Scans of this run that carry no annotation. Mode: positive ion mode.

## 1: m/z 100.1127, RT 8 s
53.0397 (4), 55.0553 (100), 83.0838 (77), 100.1092 (71)

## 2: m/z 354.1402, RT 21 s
59.0494 (8), 131.0282 (100), 189.0670 (11), 247.1073 (28), 265.1167 (5), 274.1346 (4), 317.0372 (7), 337.0974 (10), 337.1301 (4), 337.1600 (3)

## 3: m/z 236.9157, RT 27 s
98.9789 (7), 136.9393 (54), 138.9390 (100), 176.8729 (13), 195.9543 (3), 236.9155 (52)

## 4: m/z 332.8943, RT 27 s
136.9403 (100), 176.8747 (4), 234.9167 (100), 332.8910 (33)

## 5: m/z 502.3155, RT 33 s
70.0672 (4), 88.0772 (80), 88.1136 (61), 119.0864 (50), 135.0808 (10), 281.1403 (10), 295.1190 (2), 397.2028 (2), 415.2127 (100), 500.6889 (3)

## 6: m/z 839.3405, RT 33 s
425.1371 (28), 453.1682 (100), 839.3424 (14)

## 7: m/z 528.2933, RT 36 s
114.0929 (8), 119.0865 (37), 135.0801 (9), 281.1415 (8), 327.1995 (10), 415.2125 (88), 454.1782 (6), 468.1326 (19), 511.3811 (9), 528.2974 (100)

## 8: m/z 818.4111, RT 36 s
119.0858 (11), 135.0802 (3), 267.1236 (2), 281.1387 (5), 387.1808 (25), 404.2069 (14), 415.2121 (100), 432.2383 (44), 818.4102 (27)

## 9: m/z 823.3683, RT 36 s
409.1625 (22), 437.1935 (100), 823.3629 (31)

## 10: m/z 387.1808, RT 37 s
105.0707 (56), 121.0647 (10), 147.0639 (3), 175.0153 (14), 231.0816 (2), 267.1217 (5), 275.0698 (4), 281.1010 (2), 331.1291 (37), 387.1855 (100)

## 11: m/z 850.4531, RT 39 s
119.0857 (17), 415.2104 (34), 416.2153 (76), 417.2183 (100), 418.2191 (74), 419.2251 (28), 433.2407 (37), 434.2456 (45), 435.2471 (33), 850.4555 (76)

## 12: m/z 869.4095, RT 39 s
453.1677 (44), 454.1715 (64), 455.1689 (100)

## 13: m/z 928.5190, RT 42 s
100.1128 (2), 415.2118 (5), 453.1586 (6), 454.1612 (5), 513.1792 (45), 514.1826 (53), 514.3165 (100), 868.3641 (33), 928.5272 (4)

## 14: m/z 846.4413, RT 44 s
119.0858 (11), 135.0809 (4), 281.1390 (10), 295.1178 (3), 397.2023 (3), 415.2113 (100), 432.2379 (31), 846.4418 (13)

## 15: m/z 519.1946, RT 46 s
119.0869 (2), 416.2179 (4), 437.1960 (100), 459.1784 (21), 519.1970 (26)

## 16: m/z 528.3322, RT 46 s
100.1136 (10), 119.0870 (7), 133.1026 (2), 281.1395 (1), 334.0582 (2), 394.0855 (2), 415.2135 (10), 429.2301 (11), 468.1349 (7), 528.3326 (100)

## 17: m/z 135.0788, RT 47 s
51.0290 (3), 65.0414 (28), 75.0840 (7), 77.0416 (6), 79.0563 (9), 91.0555 (100), 105.0716 (30), 107.0871 (95), 119.0863 (5), 135.0807 (81)

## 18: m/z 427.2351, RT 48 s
59.0644 (17), 83.0872 (1), 84.0905 (1), 88.1099 (1), 100.1155 (3), 101.1160 (1), 282.2092 (2), 409.3419 (5), 410.3143 (6), 427.2371 (100)

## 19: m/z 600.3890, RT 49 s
100.1144 (5), 119.0860 (4), 281.1347 (2), 327.1985 (1), 371.2230 (3), 415.2085 (19), 415.2654 (2), 494.1674 (2), 501.2827 (4), 600.3904 (100)

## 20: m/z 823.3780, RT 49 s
407.1816 (4), 408.1872 (5), 409.1682 (34), 437.1947 (100), 438.1994 (5), 439.2059 (4), 453.1671 (4), 454.1754 (4), 455.1711 (5), 823.3809 (44)

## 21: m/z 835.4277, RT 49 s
287.1453 (3), 421.2197 (100), 437.1943 (17), 835.4209 (50)

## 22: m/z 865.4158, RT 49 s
437.1950 (23), 451.1551 (24), 451.2105 (100), 453.1685 (40), 865.4161 (28)

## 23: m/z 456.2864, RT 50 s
59.0633 (27), 88.0774 (38), 88.1141 (100), 119.0878 (11), 156.1412 (14), 279.2416 (11), 375.3310 (12), 403.3206 (30), 421.3300 (30), 439.3368 (56)

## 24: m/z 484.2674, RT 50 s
88.0774 (44), 88.1139 (76), 100.1133 (100), 119.0849 (11), 133.0652 (28), 251.1296 (41), 403.3560 (11), 431.3527 (29), 449.3602 (12), 467.3684 (16)

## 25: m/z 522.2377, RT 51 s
260.9913 (4), 337.0236 (8), 385.1653 (4), 393.0867 (43), 437.1966 (5), 449.1510 (100), 505.2193 (11), 522.2404 (19)

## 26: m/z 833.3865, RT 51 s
419.1828 (100), 435.1559 (4), 437.1938 (18), 773.3943 (5), 833.3946 (17)

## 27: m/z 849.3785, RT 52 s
415.2090 (5), 416.2157 (10), 417.2197 (11), 418.2191 (4), 434.2458 (3), 435.1649 (100), 435.2428 (3), 437.1931 (60), 453.1685 (8), 849.3785 (37)

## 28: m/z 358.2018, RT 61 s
59.0630 (7), 91.0531 (8), 149.0230 (11), 247.0436 (7), 256.9646 (58), 313.1407 (31), 323.2536 (8), 341.0934 (100), 341.2197 (10), 358.2030 (67)

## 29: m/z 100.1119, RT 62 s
53.0419 (4), 55.0577 (100), 83.0879 (79), 100.1144 (71)

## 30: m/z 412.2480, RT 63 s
55.0574 (2), 83.0882 (8), 100.1132 (100), 245.1146 (3), 313.1406 (3), 377.3048 (6), 395.2471 (2), 395.2631 (2), 395.3193 (3), 412.2494 (88)

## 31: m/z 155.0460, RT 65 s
69.9598 (10), 69.9660 (10), 71.0608 (16), 72.0471 (13), 80.9754 (6), 83.0625 (6), 98.9863 (49), 113.0697 (17), 113.9516 (100), 123.0545 (15)

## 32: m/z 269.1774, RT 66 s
80.9741 (7), 98.9847 (98), 99.9900 (4), 100.9893 (100), 155.0472 (9), 156.0509 (10), 157.0525 (20), 212.1177 (9), 213.1136 (29), 269.1793 (45)

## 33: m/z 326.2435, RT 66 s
57.0732 (6), 59.0634 (67), 60.0655 (21), 60.0844 (12), 98.9853 (100), 133.0669 (9), 155.0466 (46), 211.1094 (53), 267.1720 (100), 309.2119 (14)

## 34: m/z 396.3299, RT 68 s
89.0621 (7), 100.1136 (7), 129.1012 (3), 130.1575 (13), 133.0875 (12), 177.1088 (9), 183.1180 (3), 239.1492 (36), 379.3046 (95), 396.3293 (100)

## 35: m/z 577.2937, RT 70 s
59.0632 (6), 311.2140 (2), 311.2605 (3), 419.1841 (7), 450.2014 (1), 456.9413 (3), 478.1945 (4), 478.2197 (3), 560.3843 (2), 577.2917 (100)

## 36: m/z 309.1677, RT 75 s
105.0714 (14), 133.0651 (100), 159.1153 (20), 187.1081 (16), 225.1354 (13), 231.1032 (83), 236.1577 (15), 249.1131 (27), 292.2570 (11), 309.1689 (64)

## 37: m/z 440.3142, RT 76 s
100.1127 (100), 133.0669 (12), 273.1440 (20), 273.1526 (21), 289.1447 (16), 405.3440 (20), 423.2180 (12), 423.2468 (10), 423.3264 (13), 440.3188 (95)

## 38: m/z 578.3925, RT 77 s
104.1078 (2), 184.0737 (13), 502.3295 (7), 520.3401 (100), 578.3934 (13)

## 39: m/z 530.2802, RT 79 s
83.0880 (2), 88.1143 (2), 100.1137 (19), 249.1129 (2), 281.2446 (4), 317.2712 (2), 389.2694 (17), 431.1733 (5), 479.1872 (4), 530.2841 (100)

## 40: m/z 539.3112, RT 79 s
104.1067 (7), 184.0747 (3), 319.1956 (6), 455.1915 (6), 499.2226 (3), 502.3282 (14), 509.7723 (5), 509.7899 (4), 521.4196 (7), 539.3145 (100)

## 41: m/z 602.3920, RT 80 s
104.1078 (3), 184.0735 (10), 526.3290 (6), 544.3401 (100), 602.3924 (13)

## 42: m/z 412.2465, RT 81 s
83.0877 (8), 85.0294 (4), 100.1129 (77), 313.1397 (6), 325.2866 (6), 359.2952 (8), 377.3103 (7), 395.1817 (4), 395.3113 (9), 412.2489 (100)

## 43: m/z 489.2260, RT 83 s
59.0630 (27), 105.0711 (2), 249.1164 (1), 383.1504 (1), 416.2116 (2), 429.1359 (1), 431.1779 (1), 472.2749 (2), 472.3047 (2), 489.2292 (100)

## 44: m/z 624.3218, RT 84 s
461.1873 (6), 461.2045 (17), 483.2469 (34), 503.1898 (6), 542.3205 (97), 562.2261 (10), 564.2766 (5), 564.3054 (11), 607.1870 (9), 624.3169 (100)

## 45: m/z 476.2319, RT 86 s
223.0505 (3), 243.0181 (3), 267.1681 (3), 319.0543 (3), 375.1205 (4), 431.1757 (100), 476.2347 (36)

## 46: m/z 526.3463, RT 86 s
100.1145 (2), 104.1086 (4), 337.2780 (3), 385.2734 (6), 423.2516 (2), 425.1529 (4), 467.2731 (30), 483.2373 (3), 508.2788 (4), 526.3481 (100)

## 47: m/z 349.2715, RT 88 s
207.1468 (13), 254.9196 (6), 266.2113 (13), 267.1606 (24), 271.1646 (10), 289.1540 (9), 296.9203 (12), 314.9239 (11), 331.9461 (8), 349.2747 (100)

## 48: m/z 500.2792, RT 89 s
100.1105 (4), 186.0804 (5), 337.2704 (6), 439.2247 (10), 455.2369 (10), 457.2297 (45), 482.2930 (4), 482.3577 (10), 483.3397 (3), 500.2758 (100)

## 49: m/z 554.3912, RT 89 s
184.0739 (22), 478.3309 (6), 496.3406 (100), 554.3924 (14)

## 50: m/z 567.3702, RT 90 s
119.0846 (7), 133.0651 (9), 430.2039 (8), 468.3799 (10), 507.1545 (41), 507.3014 (19), 507.3347 (100), 508.2474 (11), 509.3500 (15), 550.2742 (25)

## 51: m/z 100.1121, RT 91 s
53.0408 (5), 55.0579 (100), 83.0880 (65), 100.1146 (58)

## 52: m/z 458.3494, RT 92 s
121.0647 (4), 165.0888 (7), 247.2019 (5), 291.2335 (7), 315.1794 (29), 400.3316 (8), 423.3481 (7), 441.2281 (7), 441.3211 (73), 458.3495 (100)

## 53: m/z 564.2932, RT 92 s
100.1109 (5), 119.0852 (35), 133.0645 (12), 251.1456 (5), 279.1252 (10), 331.1447 (11), 413.1879 (11), 547.2169 (5), 547.2716 (100), 564.2999 (70)

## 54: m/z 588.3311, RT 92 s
83.0832 (1), 100.1119 (12), 105.0717 (2), 119.0880 (3), 133.0616 (1), 369.1717 (5), 437.2010 (6), 489.2292 (13), 571.2662 (8), 588.3337 (100)

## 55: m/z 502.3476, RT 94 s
104.1089 (4), 161.0199 (2), 313.2766 (3), 319.2802 (2), 359.2049 (2), 399.2506 (4), 443.2745 (39), 485.2997 (2), 485.3465 (4), 502.3485 (100)

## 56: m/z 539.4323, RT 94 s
223.1667 (9), 391.3577 (14), 393.3604 (9), 485.4098 (13), 486.3910 (9), 503.4099 (33), 504.4077 (8), 521.4197 (100), 522.4250 (18), 539.4369 (47)

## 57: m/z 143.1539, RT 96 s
59.0634 (13), 84.0831 (6), 101.1086 (11), 102.0933 (1), 143.1556 (100)

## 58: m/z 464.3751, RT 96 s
149.0978 (10), 163.1481 (25), 187.1463 (15), 205.1576 (25), 223.1697 (100), 411.3280 (29), 429.3342 (27), 447.1843 (22), 447.3459 (84), 464.3729 (78)

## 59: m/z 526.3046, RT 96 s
104.1050 (9), 184.0776 (6), 203.0027 (5), 341.1837 (5), 385.2729 (6), 465.2351 (6), 466.1474 (19), 483.2456 (16), 518.3155 (6), 526.3055 (100)

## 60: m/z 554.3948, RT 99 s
104.1077 (3), 184.0734 (13), 478.3291 (8), 496.3393 (100), 554.3928 (14)

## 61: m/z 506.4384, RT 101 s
83.0883 (2), 100.1135 (17), 239.1507 (2), 407.3359 (1), 433.1626 (5), 446.1900 (1), 461.1852 (10), 461.2103 (1), 489.3664 (1), 506.4410 (100)

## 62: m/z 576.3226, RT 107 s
100.1127 (10), 183.0429 (7), 229.0004 (23), 379.1090 (6), 423.2007 (8), 435.1700 (70), 477.2181 (63), 558.4556 (6), 559.2932 (13), 576.3167 (100)

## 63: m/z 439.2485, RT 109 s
135.0807 (2), 263.1281 (2), 319.1954 (100), 320.1977 (3), 379.2158 (13), 439.2481 (24)

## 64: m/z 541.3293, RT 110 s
104.1084 (8), 184.0700 (8), 219.1733 (22), 393.1615 (10), 481.1818 (12), 504.3456 (16), 505.4169 (9), 523.4359 (16), 524.3511 (5), 541.3306 (100)

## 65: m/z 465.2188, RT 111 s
197.0757 (11), 220.1243 (29), 223.1485 (10), 225.0701 (11), 235.1484 (100), 237.1640 (28), 259.0148 (10), 281.1068 (13), 331.1467 (57), 465.2214 (50)

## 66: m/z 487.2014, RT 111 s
100.1124 (1), 157.0622 (1), 219.0552 (15), 353.1305 (10), 374.1513 (1), 427.2767 (1), 443.3665 (1), 444.2749 (1), 470.2691 (1), 487.2003 (100)

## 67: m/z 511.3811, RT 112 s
86.0979 (3), 104.1083 (14), 105.1117 (4), 125.0006 (6), 184.0738 (100), 185.0766 (28), 328.2943 (4), 493.3484 (38)

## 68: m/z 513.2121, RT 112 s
184.0758 (4), 186.0781 (2), 250.9879 (3), 457.1525 (100), 495.3596 (2), 513.2154 (38)

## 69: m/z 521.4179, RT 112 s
184.0761 (12), 259.0122 (13), 401.1988 (100), 461.2101 (14), 461.2304 (11), 465.1843 (21), 467.3896 (25), 503.4125 (55), 504.2681 (17), 521.4178 (66)

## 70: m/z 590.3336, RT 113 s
100.1124 (5), 165.0289 (3), 183.0412 (6), 229.0020 (27), 379.1083 (5), 435.1705 (100), 491.2325 (21), 532.3440 (6), 590.3355 (88)

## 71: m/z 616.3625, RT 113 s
100.1139 (7), 119.0864 (5), 133.0845 (3), 177.1148 (3), 415.2573 (3), 416.2590 (11), 417.2607 (14), 517.2618 (16), 557.1674 (9), 616.3619 (100)

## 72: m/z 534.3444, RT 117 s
104.1066 (3), 119.0848 (3), 279.1117 (2), 329.2991 (3), 377.0885 (4), 433.1553 (23), 474.2635 (6), 475.2687 (30), 517.2545 (8), 534.3430 (100)

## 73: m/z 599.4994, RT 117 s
59.0621 (7), 184.0725 (5), 219.1747 (31), 319.1920 (8), 470.2299 (26), 510.3603 (7), 512.3632 (16), 526.2869 (10), 539.3420 (6), 599.4937 (100)

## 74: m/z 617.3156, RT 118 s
119.0858 (4), 146.9801 (5), 417.2530 (4), 473.2680 (29), 532.3357 (100), 557.1759 (3), 558.1357 (8), 558.1717 (23), 600.4923 (4), 617.3132 (82)

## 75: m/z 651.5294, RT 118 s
59.0637 (12), 143.1521 (20), 163.1091 (8), 163.1231 (2), 184.0708 (9), 219.1788 (6), 589.2957 (2), 595.2478 (35), 634.3542 (6), 651.5289 (100)

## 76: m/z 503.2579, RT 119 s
171.1183 (9), 175.0182 (4), 227.0465 (7), 231.0780 (4), 257.0585 (3), 313.1231 (33), 369.1808 (5), 435.1675 (4), 447.1941 (63), 503.2563 (100)

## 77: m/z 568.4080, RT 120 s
104.1074 (3), 184.0735 (12), 492.3449 (7), 510.3558 (100), 568.4099 (13)

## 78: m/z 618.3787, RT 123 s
88.0769 (23), 88.1139 (100), 119.0864 (29), 133.0653 (7), 263.1283 (12), 307.1187 (5), 397.2023 (16), 411.1806 (8), 531.2753 (99), 616.3896 (4)

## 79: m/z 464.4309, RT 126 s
57.0723 (7), 88.1133 (79), 171.1397 (100), 292.3008 (62), 310.3103 (17), 345.2133 (11), 411.3198 (13), 446.3023 (38), 447.3678 (9), 464.4326 (100)

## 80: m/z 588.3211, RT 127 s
83.0867 (1), 100.1135 (18), 244.9975 (1), 321.0296 (1), 377.0919 (5), 433.1552 (38), 489.2221 (1), 532.2604 (1), 588.3223 (100)

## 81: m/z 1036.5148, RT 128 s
119.0861 (4), 307.1177 (2), 397.2025 (6), 411.1823 (3), 531.2743 (100), 547.2691 (2), 548.3005 (39), 1036.5100 (33)

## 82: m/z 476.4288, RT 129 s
100.1141 (22), 295.1956 (33), 296.1985 (73), 355.2174 (6), 355.2497 (2), 356.2231 (26), 377.3294 (2), 416.2475 (2), 416.2786 (4), 476.4319 (100)

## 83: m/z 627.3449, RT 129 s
97.0770 (42), 139.1259 (5), 371.2333 (3), 507.3406 (2), 553.2521 (6), 567.1656 (2), 569.2237 (7), 592.4587 (2), 610.2241 (4), 627.3434 (100)

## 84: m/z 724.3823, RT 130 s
135.0465 (3), 194.1181 (92), 194.1676 (3), 468.1729 (4), 589.3301 (13), 630.3759 (12), 661.4334 (2), 664.3790 (100), 682.3975 (4), 724.3890 (58)

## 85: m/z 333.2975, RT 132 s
84.0788 (14), 89.0566 (14), 100.9910 (10), 133.0849 (35), 151.0990 (100), 220.1200 (38), 249.0965 (32), 249.1411 (16), 315.0118 (9), 315.0343 (9)

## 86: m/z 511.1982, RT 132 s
86.0967 (2), 104.1090 (4), 184.0733 (25), 185.0765 (10), 252.2059 (1), 295.1924 (1), 455.1332 (39), 455.1655 (3), 493.3531 (17), 511.1991 (100)

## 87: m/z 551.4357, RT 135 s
59.0634 (5), 119.0858 (14), 120.0896 (7), 237.1648 (4), 238.1672 (7), 295.1952 (98), 309.1357 (4), 491.2296 (3), 534.2892 (62), 551.4368 (100)

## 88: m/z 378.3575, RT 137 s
100.1128 (10), 151.0958 (7), 201.0460 (7), 256.9603 (7), 257.9681 (8), 279.0955 (86), 295.1751 (6), 296.2040 (4), 333.3025 (6), 378.3594 (100)

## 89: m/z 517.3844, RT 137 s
223.0516 (8), 237.1457 (15), 239.1646 (8), 271.2099 (5), 297.1258 (6), 350.1888 (6), 405.1265 (35), 458.2778 (5), 461.1862 (76), 517.3833 (100)

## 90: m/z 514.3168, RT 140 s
83.0868 (1), 100.1142 (18), 119.0864 (7), 135.0838 (1), 281.1413 (1), 281.1519 (1), 415.2124 (17), 454.1909 (2), 497.4160 (2), 514.3168 (100)

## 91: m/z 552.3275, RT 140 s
88.1126 (20), 184.0733 (10), 235.1468 (19), 331.1451 (27), 455.1393 (10), 465.2133 (6), 496.3360 (39), 511.2019 (21), 535.2905 (12), 552.3228 (100)

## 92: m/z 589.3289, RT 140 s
59.0633 (17), 531.2739 (1), 547.3574 (1), 589.3270 (100)

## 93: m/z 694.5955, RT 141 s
83.0866 (1), 100.1128 (13), 184.0764 (1), 279.2313 (1), 407.2616 (1), 577.4766 (2), 579.5342 (22), 633.4294 (1), 634.4420 (11), 694.5944 (100)

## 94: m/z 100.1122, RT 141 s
53.0418 (4), 55.0581 (100), 83.0876 (74), 100.1141 (62)

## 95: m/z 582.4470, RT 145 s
104.1076 (2), 184.0733 (11), 506.3621 (8), 524.3734 (100)

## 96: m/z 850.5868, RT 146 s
465.2388 (12), 487.2838 (9), 546.3533 (49), 568.3381 (5), 847.8857 (1), 850.5898 (100)

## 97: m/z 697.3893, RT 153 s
525.1815 (7), 581.2445 (33), 637.3067 (100)

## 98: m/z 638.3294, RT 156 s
337.0227 (7), 338.0260 (4), 393.0871 (6), 394.0892 (6), 470.1226 (4), 525.1803 (10), 526.1835 (27), 581.2429 (17), 582.2462 (100), 621.3076 (7)

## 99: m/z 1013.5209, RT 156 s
100.1130 (3), 376.3185 (3), 581.2430 (11), 637.3055 (100), 654.3320 (22), 736.4099 (96), 737.4153 (2), 974.9317 (10), 1013.5184 (38)

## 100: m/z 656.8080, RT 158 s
525.1816 (7), 527.1850 (8), 581.2413 (28), 582.2461 (8), 583.2488 (34), 637.3046 (85), 639.3112 (100), 640.3141 (6), 654.3340 (13), 656.8089 (25)

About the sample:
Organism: Homo sapiens
Clinical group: scleroderma, low risk of PAH
Method: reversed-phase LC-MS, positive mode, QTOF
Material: plasma
Treatment: rest
Data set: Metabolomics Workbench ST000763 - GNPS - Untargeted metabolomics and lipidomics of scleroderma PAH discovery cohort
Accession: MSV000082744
